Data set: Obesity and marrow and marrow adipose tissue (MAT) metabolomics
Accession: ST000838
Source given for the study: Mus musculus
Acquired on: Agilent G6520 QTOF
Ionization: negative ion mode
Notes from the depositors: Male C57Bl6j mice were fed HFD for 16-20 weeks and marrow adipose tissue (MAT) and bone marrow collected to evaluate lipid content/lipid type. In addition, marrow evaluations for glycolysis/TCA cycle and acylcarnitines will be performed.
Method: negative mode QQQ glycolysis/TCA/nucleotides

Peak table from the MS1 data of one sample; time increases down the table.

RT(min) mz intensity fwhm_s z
24.54 402.998 8.3e2 34 -
24.57 365.892 1.6e3 273 -
24.57 294.892 1.4e3 265 -
24.57 356.998 1.0e3 16 -
24.57 235.922 8.1e2 7 -
24.61 505.284 1.1e3 27 -
24.61 238.980 1.0e3 17 -
24.62 253.020 1.1e3 39 -
24.67 339.034 1.4e3 30 -
24.69 209.066 1.0e3 44 -
24.69 180.992 8.5e2 42 -
24.72 233.063 1.0e3 8 -
24.75 248.047 8.6e2 64 -
24.75 338.972 8.1e2 10 -
24.77 285.048 7.8e2 10 -
24.80 418.233 7.9e2 17 -
24.84 504.296 9.3e2 54 -
24.87 395.870 1.3e3 28 -
24.87 309.104 8.5e2 23 -
24.89 119.018 1.4e3 28 -
24.92 274.053 8.2e2 16 -
24.95 477.271 8.8e2 64 -
24.95 380.911 8.8e2 11 -
24.95 517.287 8.2e2 6 -
24.97 473.272 1.0e3 53 -
24.99 260.922 1.4e3 35 -
24.99 214.917 9.4e2 61 -
24.99 500.842 7.8e2 112 -
24.99 329.096 7.5e2 69 -
25.00 444.871 7.9e2 34 -
25.04 440.876 1.6e3 250 -
25.04 173.077 9.5e2 240 -
25.04 194.938 7.7e2 24 -
25.05 177.042 9.1e2 7 -
25.05 343.999 7.8e2 42 -
25.05 197.040 7.5e2 15 -
25.09 505.285 1.1e3 27 -
25.09 192.072 8.0e2 67 -
25.10 256.239 1.1e3 67 -
25.10 371.873 9.3e2 68 -
25.12 462.274 1.3e3 76 -
25.12 339.036 1.2e3 33 -
25.15 195.812 9.0e2 51 -
25.15 250.980 8.9e2 22 -
25.17 418.235 8.0e2 59 -
25.19 444.242 1.1e3 10 -
25.20 198.957 1.6e3 241 -
25.27 212.932 1.4e3 48 -
25.27 444.246 1.1e3 55 -
25.30 260.922 1.6e3 115 -
25.30 156.947 1.4e3 108 -
25.30 367.892 8.4e2 29 -
25.34 233.062 1.2e3 22 -
25.34 297.826 1.1e3 90 -
25.34 209.067 1.0e3 40 -
25.43 372.871 8.6e2 99 -
25.45 177.044 1.2e3 40 -
25.47 256.242 1.1e3 8 -
25.47 439.880 9.6e2 36 -
25.50 315.908 8.7e2 56 -
25.53 397.869 1.7e3 156 -
25.53 274.056 1.1e3 46 -
25.55 289.915 1.7e3 8 -
25.55 329.929 1.2e3 11 -
25.58 212.933 1.0e3 28 -
25.60 177.039 9.8e2 6 -
25.60 517.282 8.0e2 19 -
25.62 339.038 1.2e3 15 -
25.62 230.919 9.7e2 39 -
25.63 173.077 1.0e3 106 -
25.65 475.847 8.3e2 93 -
25.67 505.286 8.2e2 46 -
25.68 197.808 8.8e2 11 -
25.68 434.299 7.6e2 23 -
25.75 439.881 8.9e2 38 -
25.77 275.109 8.9e2 41 -
25.82 352.860 1.3e3 191 -
25.83 253.023 1.2e3 69 -
25.83 473.280 7.6e2 8 -
25.87 578.821 8.5e2 56 -
25.88 156.948 1.7e3 126 -
25.88 367.890 8.0e2 70 -
25.90 456.835 9.5e2 104 -
25.92 214.916 9.7e2 26 -
25.93 212.932 1.1e3 22 -
25.93 412.829 8.5e2 101 -
25.95 176.047 1.8e3 19 -
25.95 211.933 1.1e3 25 -
25.97 253.020 1.1e3 20 -
25.98 518.854 1.0e3 169 -
26.00 293.894 1.7e3 411 -
26.00 477.268 8.0e2 34 -
26.00 297.828 7.6e2 21 -
26.01 534.813 1.1e3 144 1
26.01 356.997 8.9e2 49 -
26.01 274.053 8.3e2 16 -
26.08 395.872 1.4e3 119 -
26.08 398.867 1.3e3 152 -
26.15 430.839 8.8e2 43 -
26.25 285.103 8.4e2 16 -
